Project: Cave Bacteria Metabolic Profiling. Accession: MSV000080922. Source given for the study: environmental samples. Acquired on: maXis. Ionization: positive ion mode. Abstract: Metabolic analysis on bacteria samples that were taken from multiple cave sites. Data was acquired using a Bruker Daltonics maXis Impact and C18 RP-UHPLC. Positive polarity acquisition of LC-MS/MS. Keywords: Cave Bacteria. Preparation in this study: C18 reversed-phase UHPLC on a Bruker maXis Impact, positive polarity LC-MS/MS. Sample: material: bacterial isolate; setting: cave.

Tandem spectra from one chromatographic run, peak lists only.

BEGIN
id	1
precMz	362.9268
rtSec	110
(90.978 1000)
(158.964 877)
(226.950 855)
(298.115 218)
(121.103 107)
(220.107 105)
(172.079 102)
(148.076 101)
(223.150 101)
(169.055 100)
(215.150 97)
(172.059 95)
(328.135 95)
(244.085 94)
(252.116 92)
(90.939 91)
(181.099 91)
(198.118 91)
(199.137 91)
(259.040 91)
(178.201 89)
(289.157 88)
(320.106 88)
(361.157 88)
(142.090 86)
(320.023 86)
(206.116 85)
(360.195 85)
END

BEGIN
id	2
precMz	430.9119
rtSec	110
(217.116 1000)
(218.121 523)
(90.977 404)
(199.072 396)
(211.140 332)
(116.072 314)
(189.090 294)
(315.171 279)
(217.083 266)
(337.117 248)
(368.069 242)
(212.141 240)
(183.147 237)
(245.113 233)
(316.169 220)
(171.075 211)
(219.119 211)
(229.157 209)
(308.180 202)
(197.129 193)
(201.123 189)
(211.103 187)
(124.038 185)
(141.103 185)
(235.102 185)
(269.131 185)
(191.116 176)
(216.142 176)
END

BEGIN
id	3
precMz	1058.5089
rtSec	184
(604.301 1000)
(605.304 320)
(489.237 153)
(360.194 68)
(227.104 65)
(606.307 60)
(490.239 56)
(261.124 54)
(233.130 39)
END

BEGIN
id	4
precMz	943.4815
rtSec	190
(730.368 1000)
(943.480 585)
(284.127 512)
(397.211 493)
(731.370 390)
(496.281 315)
(376.189 255)
(610.324 191)
(625.323 176)
(369.215 171)
(709.392 148)
(261.125 146)
(398.213 121)
(838.434 109)
(497.239 102)
(732.368 98)
(546.295 95)
(186.126 87)
(497.280 84)
(710.395 71)
(155.083 70)
(214.120 68)
(285.130 61)
(611.327 57)
(472.244 55)
(468.283 53)
(626.325 52)
(712.358 47)
END

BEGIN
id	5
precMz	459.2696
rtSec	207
(263.145 1000)
(360.199 702)
(169.137 290)
(197.132 195)
(361.202 185)
(264.147 142)
(126.058 98)
(98.063 93)
(229.158 63)
(195.117 61)
(201.129 49)
(197.096 48)
(215.144 46)
(166.089 43)
(217.137 42)
(86.099 39)
(120.082 35)
(110.074 33)
(183.154 32)
(127.090 31)
(167.121 30)
END

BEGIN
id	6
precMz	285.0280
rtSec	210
(108.048 1000)
(92.053 449)
(156.016 439)
(130.020 157)
(109.049 68)
(120.083 45)
(93.056 38)
(110.070 37)
(132.017 37)
(158.012 34)
(157.018 32)
END

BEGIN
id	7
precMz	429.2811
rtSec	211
(229.161 1000)
(173.133 528)
(183.153 154)
(230.163 153)
(110.074 152)
(116.073 114)
(201.128 89)
(86.100 86)
(235.123 78)
(174.136 72)
(211.149 72)
(129.106 68)
(170.066 61)
(120.085 59)
(181.102 58)
(128.111 58)
(212.113 53)
(148.061 53)
(147.082 52)
(269.116 50)
(244.136 48)
(127.089 44)
(197.135 43)
(156.105 42)
(263.148 42)
(217.135 42)
(266.129 42)
(136.080 41)
END

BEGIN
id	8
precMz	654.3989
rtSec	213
(427.266 1000)
(326.216 688)
(229.160 378)
(211.150 318)
(183.154 271)
(330.211 222)
(428.269 200)
(244.137 198)
(314.179 198)
(556.288 190)
(200.145 175)
(343.207 173)
(216.104 168)
(226.124 161)
(217.137 152)
(230.161 132)
(595.337 122)
(308.205 118)
(215.145 112)
(169.139 102)
(201.129 101)
(197.134 101)
(213.128 100)
(245.137 89)
(328.230 89)
(213.093 89)
(652.419 88)
(325.195 86)
END

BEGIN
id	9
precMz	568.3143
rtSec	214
(169.140 1000)
(197.134 365)
(230.121 307)
(328.232 274)
(338.145 258)
(170.142 122)
(226.125 119)
(213.094 110)
(241.089 108)
(231.178 97)
(409.220 89)
(468.260 86)
(255.105 63)
(198.135 57)
(329.235 56)
(339.213 52)
(195.083 51)
(437.214 51)
(339.146 46)
(231.122 44)
(183.155 39)
(167.086 36)
(227.112 35)
(243.142 34)
END

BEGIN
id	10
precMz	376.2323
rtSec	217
(229.161 1000)
(120.084 868)
(263.145 643)
(183.154 148)
(116.071 145)
(264.150 130)
(110.074 123)
(86.099 119)
(180.106 115)
(217.141 111)
(230.162 105)
(166.089 99)
(187.092 99)
(245.135 91)
(129.105 88)
(156.083 87)
(103.058 84)
(167.085 81)
(201.130 76)
(188.076 75)
(121.087 75)
(136.079 73)
(211.149 73)
(183.117 71)
(130.065 70)
(261.130 67)
(115.091 67)
(143.126 67)
END

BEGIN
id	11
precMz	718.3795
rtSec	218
(341.192 1000)
(244.137 413)
(342.195 184)
(231.123 116)
(203.127 107)
(245.137 100)
(488.264 90)
(147.081 62)
(195.119 54)
(120.085 53)
(217.141 52)
(404.175 44)
(718.381 39)
(475.249 35)
(378.192 32)
(155.123 32)
(489.273 30)
END

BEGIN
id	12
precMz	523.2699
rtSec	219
(217.140 1000)
(136.080 810)
(233.135 783)
(261.131 727)
(245.135 646)
(120.084 527)
(263.146 478)
(116.074 378)
(408.202 199)
(523.269 173)
(215.145 163)
(218.143 160)
(360.202 158)
(234.137 135)
(213.129 118)
(262.133 104)
(246.140 100)
(183.154 92)
(137.082 91)
(264.150 85)
(98.064 83)
(169.139 76)
(171.154 75)
(197.134 74)
(229.162 74)
(126.058 67)
(211.150 67)
(110.075 59)
END

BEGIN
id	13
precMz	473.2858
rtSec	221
(263.145 1000)
(360.199 658)
(183.154 329)
(229.160 295)
(217.139 201)
(264.148 167)
(326.214 165)
(211.150 161)
(361.202 158)
(126.058 127)
(120.083 125)
(245.134 82)
(98.062 72)
(195.117 71)
(230.162 71)
(86.098 61)
(155.085 56)
(211.116 51)
(169.102 50)
(342.191 47)
(116.073 46)
(184.156 45)
(167.086 37)
(129.107 37)
(167.121 35)
(215.146 33)
(200.145 33)
(197.101 32)
END

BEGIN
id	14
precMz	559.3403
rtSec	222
(263.144 1000)
(360.198 977)
(361.201 217)
(264.146 185)
(171.152 69)
(195.117 54)
(126.057 48)
(199.147 43)
(167.122 38)
(362.203 32)
END

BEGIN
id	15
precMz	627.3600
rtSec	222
(229.159 1000)
(383.235 946)
(286.181 396)
(155.085 295)
(217.137 294)
(384.238 229)
(245.133 211)
(627.358 179)
(230.161 122)
(530.306 99)
(399.209 86)
(183.152 81)
(302.154 80)
(337.227 73)
(252.139 71)
(127.089 69)
(215.143 60)
(270.151 53)
(287.183 53)
(246.135 53)
(218.139 50)
(385.242 40)
(169.137 40)
(531.307 36)
(120.084 35)
(326.211 34)
(365.222 34)
(197.131 31)
END

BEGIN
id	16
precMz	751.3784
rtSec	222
(489.242 1000)
(263.143 904)
(751.378 859)
(326.176 645)
(261.127 636)
(166.089 404)
(233.132 373)
(360.199 342)
(197.132 338)
(169.137 313)
(490.244 299)
(461.246 211)
(136.078 210)
(209.096 189)
(392.188 182)
(343.202 145)
(374.176 138)
(342.186 126)
(327.178 124)
(264.146 124)
(588.310 117)
(262.130 105)
(181.100 95)
(120.085 80)
(491.247 79)
(293.117 66)
(361.202 61)
(462.248 58)
END

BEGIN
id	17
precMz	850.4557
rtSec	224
(850.455 1000)
(257.132 990)
(411.207 567)
(621.344 542)
(230.117 506)
(201.141 435)
(593.351 433)
(229.138 417)
(349.225 312)
(377.222 266)
(622.351 249)
(360.194 214)
(132.081 194)
(258.136 183)
(326.211 166)
(183.150 156)
(263.141 152)
(341.185 152)
(440.252 142)
(508.263 142)
(212.105 125)
(244.131 123)
(623.354 119)
(594.355 114)
(245.128 113)
(354.186 110)
(833.432 107)
(264.141 107)
END

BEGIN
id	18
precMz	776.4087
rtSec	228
(270.149 1000)
(514.273 238)
(217.137 229)
(271.151 175)
(173.095 159)
(360.197 149)
(245.131 145)
(776.408 134)
(155.085 126)
(229.158 98)
(263.143 97)
(235.147 74)
(215.142 72)
(515.275 71)
(116.072 67)
(417.219 57)
(677.338 54)
(136.078 52)
(169.136 46)
(230.114 46)
(261.126 41)
(127.088 41)
(264.145 39)
(399.209 37)
(244.132 36)
(507.264 36)
(120.081 34)
(437.210 33)
END

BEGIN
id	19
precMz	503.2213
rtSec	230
(229.101 1000)
(184.079 554)
(183.095 197)
(230.112 184)
(155.083 114)
(188.073 113)
(229.158 104)
(130.067 87)
(185.082 81)
(136.078 66)
(183.152 65)
(213.091 59)
(233.130 58)
(156.084 52)
(337.228 50)
(120.083 49)
(199.110 47)
(217.136 47)
(245.131 47)
(159.095 47)
(257.097 44)
(252.138 43)
(231.116 41)
(283.152 40)
(146.064 40)
(116.071 35)
(185.109 34)
(133.064 33)
END

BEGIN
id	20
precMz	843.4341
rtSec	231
(843.433 1000)
(229.157 122)
(230.116 86)
(603.359 75)
(744.365 62)
(217.137 62)
(215.141 58)
(213.130 55)
(284.132 52)
(604.365 47)
(841.448 42)
(183.150 41)
(447.235 41)
(227.106 40)
(116.073 39)
(245.123 36)
(498.275 36)
(433.217 36)
(244.130 34)
(326.215 33)
(360.199 32)
(213.089 31)
(231.115 31)
(627.379 30)
(397.214 30)
(731.391 29)
(197.136 28)
(595.320 28)
END

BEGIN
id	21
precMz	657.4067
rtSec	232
(360.198 1000)
(263.144 482)
(361.200 200)
(199.148 171)
(171.152 93)
(459.267 65)
(264.147 64)
(197.132 47)
(195.116 43)
(169.137 30)
END

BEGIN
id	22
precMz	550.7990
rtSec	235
(230.117 1000)
(337.227 507)
(183.151 411)
(136.078 403)
(155.084 373)
(235.148 256)
(217.136 245)
(365.222 215)
(213.090 213)
(245.132 169)
(252.138 163)
(240.173 138)
(231.119 126)
(263.142 118)
(338.229 108)
(211.146 107)
(399.207 100)
(439.295 96)
(133.062 96)
(229.157 62)
(326.210 61)
(218.139 59)
(366.223 57)
(184.154 56)
(236.152 47)
(120.082 45)
(302.155 44)
(137.080 42)
END

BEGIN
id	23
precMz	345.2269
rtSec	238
(110.074 1000)
(223.159 744)
(178.137 567)
(251.155 432)
(229.159 134)
(224.163 96)
(111.076 70)
(166.063 70)
(183.150 70)
(179.139 69)
(211.149 62)
(206.133 60)
(252.159 55)
(95.064 54)
(138.069 53)
(116.074 52)
(233.138 45)
(234.131 39)
(330.198 35)
(120.083 34)
(86.099 31)
(320.219 30)
END

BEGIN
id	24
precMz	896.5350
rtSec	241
(698.396 1000)
(699.398 468)
(896.536 319)
(583.332 270)
(781.471 251)
(455.271 186)
(342.184 143)
(653.411 109)
(584.334 108)
(782.469 105)
(700.404 85)
(199.147 65)
(227.107 59)
(244.132 59)
(427.275 56)
(555.341 56)
(654.412 55)
(601.344 51)
(486.282 50)
(242.152 50)
(456.274 47)
(245.132 46)
(226.122 45)
(643.336 45)
(326.213 44)
(229.156 43)
(343.190 42)
(230.116 42)
END

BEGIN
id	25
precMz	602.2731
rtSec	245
(217.137 1000)
(245.132 303)
(116.073 279)
(340.137 222)
(167.085 174)
(218.140 155)
(302.155 145)
(263.143 131)
(360.197 129)
(229.159 89)
(243.083 84)
(257.102 72)
(120.083 62)
(459.213 61)
(155.085 61)
(246.136 60)
(326.212 53)
(215.089 46)
(303.155 44)
(341.139 43)
(487.209 43)
(127.087 32)
END

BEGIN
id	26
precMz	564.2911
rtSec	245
(263.143 1000)
(155.084 490)
(127.090 331)
(419.195 314)
(245.131 264)
(455.273 232)
(171.152 225)
(120.083 193)
(342.187 188)
(344.187 184)
(217.137 173)
(199.111 171)
(227.106 161)
(229.122 157)
(199.147 135)
(358.215 132)
(264.147 114)
(230.115 113)
(284.143 101)
(169.137 100)
(302.155 88)
(229.157 87)
(472.300 86)
(343.189 80)
(116.073 75)
(473.300 70)
(427.278 68)
(261.163 66)
END

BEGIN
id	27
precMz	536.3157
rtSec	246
(229.159 1000)
(326.213 789)
(327.216 146)
(230.163 98)
(183.116 80)
(195.118 75)
(126.058 69)
(213.126 49)
(116.071 40)
(217.139 34)
END

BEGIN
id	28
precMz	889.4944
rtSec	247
(383.235 1000)
(627.359 397)
(229.159 312)
(889.495 274)
(384.237 219)
(217.137 132)
(628.363 127)
(360.196 108)
(263.142 106)
(286.181 104)
(245.133 104)
(399.210 64)
(235.148 49)
(629.365 43)
(530.306 43)
(661.342 42)
(230.160 41)
(155.084 38)
(136.077 36)
(261.130 35)
(337.228 33)
(365.223 30)
(790.424 30)
END

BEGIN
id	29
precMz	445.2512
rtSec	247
(136.078 1000)
(229.158 671)
(217.137 551)
(245.133 398)
(155.085 352)
(235.147 247)
(286.180 224)
(127.088 185)
(383.232 183)
(120.082 167)
(399.207 141)
(137.081 132)
(230.161 122)
(119.051 99)
(302.155 94)
(183.152 91)
(218.140 89)
(254.152 75)
(371.211 66)
(233.134 57)
(261.130 51)
(263.145 51)
(269.159 50)
(116.071 49)
(246.135 49)
(110.074 47)
(337.226 47)
(384.242 45)
END

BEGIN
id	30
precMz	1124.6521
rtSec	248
(926.511 1000)
(1124.651 953)
(927.514 605)
(781.471 566)
(583.332 542)
(782.474 286)
(827.441 236)
(455.270 216)
(584.335 207)
(342.186 190)
(928.519 169)
(472.245 168)
(344.187 148)
(880.541 144)
(828.442 131)
(653.410 108)
(682.403 87)
(199.147 70)
(783.475 68)
(454.235 63)
(585.337 62)
(472.296 62)
(654.412 59)
(881.544 58)
(456.274 58)
(752.479 57)
(486.277 56)
(829.453 53)
END
